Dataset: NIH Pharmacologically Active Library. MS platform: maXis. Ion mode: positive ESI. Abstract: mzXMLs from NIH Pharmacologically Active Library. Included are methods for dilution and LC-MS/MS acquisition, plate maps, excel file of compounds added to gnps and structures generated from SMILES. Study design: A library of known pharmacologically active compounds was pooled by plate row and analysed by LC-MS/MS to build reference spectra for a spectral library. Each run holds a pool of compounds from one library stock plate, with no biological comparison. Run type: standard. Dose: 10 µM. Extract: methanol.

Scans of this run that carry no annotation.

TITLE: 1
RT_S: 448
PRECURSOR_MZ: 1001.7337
{337.109, 84} {338.250, 55} {339.286, 999} {340.293, 318} {341.262, 58} {341.301, 56} {342.261, 60} {439.206, 88} {495.268, 80} {496.276, 60}
{551.328, 97} {607.395, 124} {685.434, 409} {686.427, 136}
$$$$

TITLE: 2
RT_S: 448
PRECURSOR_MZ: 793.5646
{130.160, 633} {131.170, 362} {133.079, 215} {134.093, 207} {135.089, 207} {136.111, 314} {372.232, 227} {459.298, 199} {608.386, 215} {657.599, 215}
{685.436, 458} {686.424, 227} {717.550, 199} {793.568, 999}
$$$$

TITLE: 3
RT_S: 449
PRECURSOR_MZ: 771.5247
{72.882, 185} {82.878, 185} {108.082, 999} {109.081, 366} {111.120, 177} {252.878, 208} {439.205, 185} {439.263, 181} {495.291, 181} {669.689, 197}
{685.438, 500} {687.431, 244} {688.429, 189} {728.359, 185}
$$$$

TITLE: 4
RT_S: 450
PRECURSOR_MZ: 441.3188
{161.124, 349} {191.152, 520} {258.070, 390} {262.043, 540} {278.091, 445} {325.159, 363} {331.169, 417} {344.652, 356} {352.675, 999} {353.186, 794}
{353.676, 554} {354.177, 588} {430.671, 335} {441.320, 814}
$$$$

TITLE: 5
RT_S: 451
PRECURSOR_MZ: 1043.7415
{211.845, 61} {383.320, 60} {384.376, 74} {385.233, 257} {385.307, 94} {439.301, 58} {663.459, 100} {666.921, 62} {685.432, 999} {685.563, 64}
{686.438, 496} {687.432, 156} {693.408, 64} {916.259, 77}
$$$$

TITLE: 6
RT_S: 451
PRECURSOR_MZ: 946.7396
{286.173, 413} {287.157, 419} {363.172, 867} {419.227, 825} {420.231, 437} {439.204, 838} {495.267, 801} {496.271, 832} {519.257, 425} {607.382, 550}
{608.412, 461} {609.386, 413} {663.450, 999} {664.451, 861}
$$$$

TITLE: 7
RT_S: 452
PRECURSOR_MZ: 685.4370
{497.271, 10} {685.435, 999}
$$$$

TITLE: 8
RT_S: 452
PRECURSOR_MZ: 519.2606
{124.938, 56} {148.936, 50} {216.102, 56} {251.138, 71} {272.280, 53} {336.205, 51} {339.167, 50} {345.172, 53} {387.370, 51} {404.082, 55}
{479.272, 453} {480.270, 102} {503.250, 64} {519.259, 999}
$$$$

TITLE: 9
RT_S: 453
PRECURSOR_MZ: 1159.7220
{90.031, 75} {113.107, 77} {441.208, 110} {495.239, 84} {495.265, 79} {497.280, 430} {498.280, 89} {500.307, 75} {519.261, 89} {662.446, 70}
{685.299, 68} {685.435, 999} {686.434, 420} {687.443, 243}
$$$$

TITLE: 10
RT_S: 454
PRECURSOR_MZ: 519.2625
{149.138, 114} {158.961, 69} {251.050, 79} {275.277, 67} {287.061, 67} {307.099, 99} {346.169, 76} {364.163, 66} {401.214, 67} {479.267, 623}
{480.058, 73} {480.278, 197} {516.281, 72} {519.257, 999}
$$$$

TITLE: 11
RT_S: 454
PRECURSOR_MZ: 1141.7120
{163.969, 97} {479.267, 999} {480.272, 418} {483.305, 108} {495.256, 165} {496.271, 115} {551.321, 156} {607.394, 143} {608.387, 196} {663.432, 160}
{664.469, 120} {685.436, 460} {686.445, 295} {687.449, 118}
$$$$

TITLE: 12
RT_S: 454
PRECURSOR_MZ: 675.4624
{201.141, 114} {242.129, 108} {276.143, 118} {327.075, 148} {383.136, 248} {439.198, 494} {469.117, 148} {470.260, 94} {495.262, 540} {551.325, 358}
{607.396, 214} {629.498, 112} {663.450, 210} {675.462, 999}
$$$$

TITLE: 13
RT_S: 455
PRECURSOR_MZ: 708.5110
{383.139, 638} {439.199, 732} {440.204, 361} {462.309, 251} {495.260, 999} {496.258, 832} {519.295, 439} {551.325, 424} {552.329, 345} {607.376, 361}
{608.401, 303} {609.387, 455} {663.424, 267} {663.466, 298}
$$$$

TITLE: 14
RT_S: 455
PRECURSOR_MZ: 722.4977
{383.138, 41} {439.205, 72} {440.209, 24} {495.263, 103} {496.266, 31} {551.326, 99} {552.325, 30} {553.320, 26} {607.388, 29} {663.459, 23}
{685.433, 999} {686.434, 169} {703.441, 27}
$$$$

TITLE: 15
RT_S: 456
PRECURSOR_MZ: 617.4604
{119.081, 150} {160.970, 170} {162.946, 208} {176.108, 170} {288.050, 189} {316.227, 220} {333.044, 197} {421.109, 166} {454.248, 158} {494.094, 154}
{517.227, 201} {612.491, 162} {615.771, 158} {617.459, 999}
$$$$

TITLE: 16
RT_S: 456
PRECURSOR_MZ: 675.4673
{199.108, 275} {271.109, 201} {383.130, 362} {392.066, 196} {439.206, 859} {495.263, 777} {496.282, 266} {515.418, 196} {551.332, 750} {607.388, 999}
{663.412, 501} {672.473, 231} {673.453, 240} {675.462, 737}
$$$$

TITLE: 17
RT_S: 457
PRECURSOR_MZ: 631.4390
{106.974, 143} {133.084, 151} {169.098, 122} {180.169, 122} {252.094, 131} {269.000, 117} {281.045, 151} {282.279, 140} {323.152, 114} {495.329, 137}
{511.332, 114} {573.457, 128} {628.879, 151} {631.442, 999}
$$$$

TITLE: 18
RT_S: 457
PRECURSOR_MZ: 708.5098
{161.142, 189} {383.142, 501} {384.151, 186} {439.204, 362} {440.208, 277} {495.263, 999} {519.273, 180} {551.323, 444} {607.392, 460} {608.387, 252}
{663.444, 214} {664.496, 202} {705.495, 186} {706.508, 340}
$$$$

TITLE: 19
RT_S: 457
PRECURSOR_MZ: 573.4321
{172.077, 130} {184.888, 151} {236.933, 118} {248.034, 121} {311.313, 136} {343.270, 130} {343.809, 136} {391.282, 139} {393.194, 118} {448.075, 118}
{521.381, 124} {542.849, 118} {571.323, 118} {573.433, 999}
$$$$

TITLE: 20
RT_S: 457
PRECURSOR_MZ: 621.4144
{61.889, 348} {123.122, 309} {135.117, 342} {158.964, 368} {275.951, 329} {276.097, 388} {319.303, 315} {519.263, 539} {618.390, 309} {618.458, 355}
{619.165, 381} {619.395, 690} {619.498, 355} {621.417, 999}
$$$$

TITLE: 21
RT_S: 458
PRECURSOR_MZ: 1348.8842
{431.084, 21} {552.329, 26} {571.176, 20} {685.434, 999} {685.747, 26} {686.435, 559} {687.442, 136} {688.446, 57}
$$$$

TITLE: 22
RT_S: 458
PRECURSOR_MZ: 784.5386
{60.031, 80} {122.097, 999} {123.093, 210} {124.090, 207} {272.162, 76} {390.338, 73} {439.196, 76} {452.281, 79} {495.265, 263} {496.273, 88}
{551.330, 150} {554.354, 87} {607.407, 77} {608.409, 123}
$$$$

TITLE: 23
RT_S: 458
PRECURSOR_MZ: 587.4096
{99.078, 118} {163.144, 120} {200.177, 134} {251.134, 137} {371.238, 137} {377.040, 123} {403.182, 126} {518.536, 123} {519.286, 134} {520.267, 120}
{542.149, 131} {585.529, 120} {585.877, 154} {587.413, 999}
$$$$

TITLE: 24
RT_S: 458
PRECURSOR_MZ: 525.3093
{149.133, 211} {174.203, 239} {184.887, 374} {213.162, 203} {229.161, 219} {230.162, 283} {270.130, 191} {275.112, 422} {276.117, 322} {330.161, 199}
{336.124, 215} {357.147, 219} {519.289, 199} {525.301, 999}
$$$$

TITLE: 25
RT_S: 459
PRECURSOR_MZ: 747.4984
{181.122, 266} {205.086, 599} {233.080, 278} {244.131, 305} {251.092, 666} {252.110, 405} {269.104, 261} {278.885, 294} {592.709, 311} {685.431, 305}
{699.438, 255} {745.487, 350} {745.944, 283} {747.506, 999}
$$$$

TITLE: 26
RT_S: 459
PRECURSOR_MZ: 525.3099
{137.056, 388} {159.134, 306} {161.066, 388} {214.055, 306} {231.214, 410} {242.839, 336} {275.116, 999} {306.182, 373} {355.160, 306} {398.055, 313}
{488.298, 365} {522.591, 328} {523.597, 328} {525.305, 723}
$$$$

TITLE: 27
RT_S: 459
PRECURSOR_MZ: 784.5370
{106.065, 207} {122.097, 999} {123.092, 255} {124.088, 389} {226.951, 209} {237.880, 160} {327.080, 192} {383.134, 160} {439.202, 158} {490.592, 156}
{551.330, 173} {552.331, 148} {608.439, 175} {685.439, 151}
$$$$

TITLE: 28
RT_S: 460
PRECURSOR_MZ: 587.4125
{187.152, 176} {271.106, 228} {299.959, 181} {400.051, 257} {409.263, 181} {423.145, 205} {461.163, 200} {468.819, 185} {507.366, 176} {519.270, 262}
{574.386, 224} {584.361, 314} {584.875, 247} {587.416, 999}
$$$$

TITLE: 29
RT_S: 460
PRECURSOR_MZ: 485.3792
{97.099, 284} {107.087, 284} {136.125, 265} {158.052, 284} {171.112, 271} {213.162, 291} {218.137, 318} {233.237, 357} {242.070, 384} {306.179, 278}
{364.269, 324} {481.299, 284} {483.297, 284} {485.380, 999}
$$$$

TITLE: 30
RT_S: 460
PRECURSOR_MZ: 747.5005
{58.088, 361} {113.150, 309} {143.858, 309} {159.079, 599} {200.084, 329} {205.086, 619} {233.081, 632} {251.090, 664} {252.091, 464} {269.105, 516}
{299.263, 342} {575.352, 503} {687.488, 625} {747.503, 999}
$$$$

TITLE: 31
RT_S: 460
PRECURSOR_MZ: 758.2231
{94.066, 567} {207.030, 470} {221.083, 999} {281.053, 993} {283.051, 425} {326.965, 599} {341.019, 541} {342.026, 574} {344.980, 419} {346.975, 419}
{355.072, 586} {359.025, 445} {416.031, 432} {686.460, 425}
$$$$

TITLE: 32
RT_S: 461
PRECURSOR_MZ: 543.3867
{109.100, 92} {128.958, 79} {149.133, 104} {182.052, 100} {185.883, 81} {215.047, 85} {246.113, 83} {266.135, 131} {288.151, 98} {379.304, 108}
{390.216, 98} {472.485, 83} {541.872, 110} {543.390, 999}
$$$$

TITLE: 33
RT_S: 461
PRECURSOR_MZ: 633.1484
{134.964, 340} {203.093, 409} {223.065, 401} {281.048, 469} {311.306, 348} {343.009, 394} {356.065, 386} {357.064, 386} {406.285, 356} {440.236, 356}
{630.477, 379} {630.570, 371} {631.432, 999} {633.146, 764}
$$$$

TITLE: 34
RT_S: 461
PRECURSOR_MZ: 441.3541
{115.084, 372} {183.128, 337} {218.121, 302} {251.071, 273} {297.078, 308} {345.157, 343} {352.675, 418} {353.171, 314} {354.677, 296} {366.270, 273}
{421.374, 395} {426.452, 261} {438.271, 302} {441.349, 999}
$$$$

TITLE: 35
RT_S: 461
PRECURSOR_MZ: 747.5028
{159.079, 325} {159.112, 211} {184.894, 215} {205.094, 370} {223.099, 288} {233.079, 280} {241.111, 264} {251.094, 414} {575.370, 235} {685.531, 219}
{688.481, 191} {744.468, 248} {744.538, 280} {747.499, 999}
$$$$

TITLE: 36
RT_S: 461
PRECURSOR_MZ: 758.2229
{147.068, 390} {149.047, 492} {207.030, 355} {221.085, 538} {225.039, 385} {239.098, 375} {281.049, 502} {285.012, 436} {299.061, 999} {301.057, 396}
{355.071, 390} {359.028, 517} {416.048, 309} {431.084, 320}
$$$$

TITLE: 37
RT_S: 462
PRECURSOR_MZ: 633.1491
{84.031, 279} {159.112, 232} {224.059, 237} {252.970, 232} {268.995, 270} {285.003, 321} {299.050, 251} {301.057, 395} {355.069, 256} {371.173, 288}
{629.658, 242} {629.922, 311} {631.426, 655} {633.154, 999}
$$$$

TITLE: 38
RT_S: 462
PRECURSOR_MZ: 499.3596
{135.122, 155} {137.133, 177} {158.976, 146} {196.128, 140} {208.056, 128} {231.012, 128} {235.181, 146} {263.873, 128} {272.195, 149} {337.290, 134}
{339.208, 161} {373.339, 134} {472.256, 131} {499.363, 999}
$$$$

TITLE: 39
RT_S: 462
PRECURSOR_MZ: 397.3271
{128.967, 386} {141.090, 333} {155.972, 482} {195.171, 324} {220.968, 342} {223.139, 307} {225.153, 552} {259.116, 315} {295.098, 386} {311.148, 368}
{314.167, 333} {360.208, 307} {379.304, 368} {397.324, 999}
$$$$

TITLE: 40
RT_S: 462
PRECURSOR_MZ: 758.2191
{94.068, 668} {147.062, 540} {167.058, 621} {184.891, 682} {225.047, 857} {239.096, 500} {240.093, 574} {281.048, 594} {300.064, 655} {301.056, 594}
{341.014, 587} {355.053, 540} {415.039, 999} {728.984, 580}
$$$$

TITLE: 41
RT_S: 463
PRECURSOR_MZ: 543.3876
{111.026, 516} {150.942, 428} {159.162, 428} {195.068, 516} {208.860, 659} {259.219, 461} {283.262, 505} {289.166, 560} {293.173, 494} {375.342, 483}
{504.550, 472} {528.372, 417} {541.447, 450} {543.387, 999}
$$$$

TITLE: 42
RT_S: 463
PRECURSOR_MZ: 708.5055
{133.976, 382} {186.888, 414} {305.093, 382} {383.145, 398} {406.919, 406} {439.197, 999} {495.254, 578} {496.278, 429} {551.329, 460} {607.387, 515}
{664.456, 507} {698.438, 398} {705.449, 617} {705.491, 663}
$$$$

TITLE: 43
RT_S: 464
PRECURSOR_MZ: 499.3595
{105.070, 138} {119.086, 154} {137.940, 223} {158.966, 157} {173.096, 177} {184.880, 141} {343.222, 144} {355.251, 144} {389.171, 141} {469.207, 147}
{497.268, 210} {497.299, 370} {497.396, 147} {499.356, 999}
$$$$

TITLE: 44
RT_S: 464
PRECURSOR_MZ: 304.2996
{91.064, 437} {92.058, 489} {92.080, 489} {120.081, 531} {173.073, 479} {175.074, 468} {188.112, 468} {212.199, 603} {212.237, 999} {219.108, 448}
{232.126, 489} {238.252, 479} {244.175, 541} {290.161, 468}
$$$$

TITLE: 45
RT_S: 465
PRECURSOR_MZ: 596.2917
{121.099, 28} {256.263, 30} {257.191, 27} {273.155, 29} {309.115, 33} {327.799, 42} {347.843, 28} {497.279, 108} {498.270, 29} {498.286, 36}
{498.295, 44} {498.839, 34} {499.276, 52} {596.292, 999}
$$$$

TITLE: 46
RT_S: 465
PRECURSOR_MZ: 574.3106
{95.047, 167} {114.047, 170} {116.017, 999} {203.109, 147} {236.057, 170} {289.094, 159} {347.176, 390} {361.135, 206} {365.261, 173} {445.198, 303}
{487.209, 267} {537.305, 164} {543.264, 284} {544.279, 189}
$$$$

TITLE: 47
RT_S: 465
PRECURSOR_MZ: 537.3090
{123.122, 53} {184.018, 54} {239.085, 53} {279.001, 58} {282.282, 79} {287.145, 60} {318.800, 67} {329.089, 126} {348.237, 58} {465.275, 59}
{497.278, 79} {518.876, 68} {535.328, 75} {537.308, 999}
$$$$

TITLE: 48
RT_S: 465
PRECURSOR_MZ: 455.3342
{106.857, 180} {170.158, 193} {192.859, 160} {210.131, 148} {251.958, 209} {285.858, 180} {301.229, 160} {308.237, 193} {343.274, 148} {353.123, 169}
{368.968, 152} {413.290, 185} {452.404, 197} {455.336, 999}
$$$$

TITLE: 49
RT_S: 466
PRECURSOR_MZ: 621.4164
{92.996, 235} {108.082, 216} {201.118, 298} {212.068, 216} {219.046, 235} {231.042, 221} {261.737, 245} {320.204, 240} {340.351, 279} {446.139, 255}
{463.405, 298} {537.296, 230} {619.417, 490} {621.408, 999}
$$$$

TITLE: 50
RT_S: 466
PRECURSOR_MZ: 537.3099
{102.131, 41} {184.067, 46} {200.957, 38} {227.126, 42} {234.053, 42} {270.225, 36} {275.138, 46} {329.097, 44} {329.137, 44} {347.086, 38}
{373.320, 45} {441.218, 92} {504.813, 46} {537.311, 999}
$$$$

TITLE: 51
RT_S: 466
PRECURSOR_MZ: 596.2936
{155.093, 766} {156.171, 782} {158.964, 916} {171.104, 999} {225.111, 699} {266.167, 782} {312.325, 832} {341.359, 716} {347.798, 749} {405.251, 799}
{453.378, 816} {495.174, 732} {547.398, 782} {593.353, 749}
$$$$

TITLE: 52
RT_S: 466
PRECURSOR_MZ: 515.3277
{96.111, 229} {176.150, 243} {179.038, 280} {197.028, 420} {291.074, 471} {292.076, 345} {293.084, 229} {322.237, 233} {323.027, 224} {346.919, 275}
{347.136, 999} {403.203, 500} {404.206, 224} {476.373, 224}
$$$$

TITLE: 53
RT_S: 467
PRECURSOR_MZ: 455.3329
{165.005, 530} {172.048, 703} {186.005, 530} {190.012, 999} {199.971, 604} {201.161, 555} {206.045, 518} {208.056, 838} {219.022, 543} {227.093, 518}
{227.914, 925} {231.226, 641} {375.026, 543} {397.236, 604}
$$$$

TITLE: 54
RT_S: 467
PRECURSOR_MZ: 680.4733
{207.155, 495} {284.809, 504} {439.203, 676} {455.198, 447} {480.291, 428} {493.652, 457} {495.260, 714} {496.266, 438} {498.084, 495} {551.331, 999}
{607.373, 971} {608.401, 590} {664.473, 504} {677.095, 485}
$$$$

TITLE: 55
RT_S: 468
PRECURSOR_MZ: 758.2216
{147.064, 523} {149.046, 457} {207.033, 372} {222.089, 335} {225.039, 514} {240.102, 264} {281.050, 740} {299.061, 999} {341.011, 344} {355.072, 467}
{359.029, 693} {415.038, 533} {416.035, 283} {719.962, 320}
$$$$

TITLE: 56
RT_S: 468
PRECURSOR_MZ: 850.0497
{188.150, 242} {190.157, 218} {213.110, 251} {300.918, 265} {355.078, 209} {359.295, 218} {373.085, 256} {411.925, 223} {412.830, 237} {440.996, 223}
{451.947, 256} {554.035, 237} {761.824, 223} {807.997, 999}
$$$$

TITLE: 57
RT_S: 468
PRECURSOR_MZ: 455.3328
{153.048, 423} {156.993, 346} {160.115, 353} {190.017, 999} {191.019, 346} {207.015, 353} {213.956, 377} {224.056, 400} {226.047, 438} {322.248, 346}
{355.228, 353} {360.031, 377} {374.037, 538} {376.024, 369}
$$$$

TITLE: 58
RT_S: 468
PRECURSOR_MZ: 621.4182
{128.970, 144} {246.147, 204} {262.011, 140} {297.170, 178} {399.120, 170} {408.213, 166} {409.163, 182} {434.243, 216} {487.225, 166} {544.385, 201}
{596.485, 148} {619.411, 140} {619.917, 140} {621.419, 999}
$$$$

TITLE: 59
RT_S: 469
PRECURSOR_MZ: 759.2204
{147.067, 397} {148.065, 232} {149.045, 304} {221.085, 334} {223.059, 204} {239.095, 226} {266.994, 221} {281.052, 301} {282.043, 188} {299.061, 999}
{356.073, 361} {359.025, 257} {430.102, 224} {503.129, 190}
$$$$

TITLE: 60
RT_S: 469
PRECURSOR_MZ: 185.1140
{58.046, 375} {115.053, 401} {128.961, 330} {142.047, 357} {148.066, 357} {152.998, 490} {154.964, 535} {155.060, 999} {155.079, 392} {168.064, 357}
{169.074, 428} {170.077, 803} {171.084, 392} {172.085, 392}
$$$$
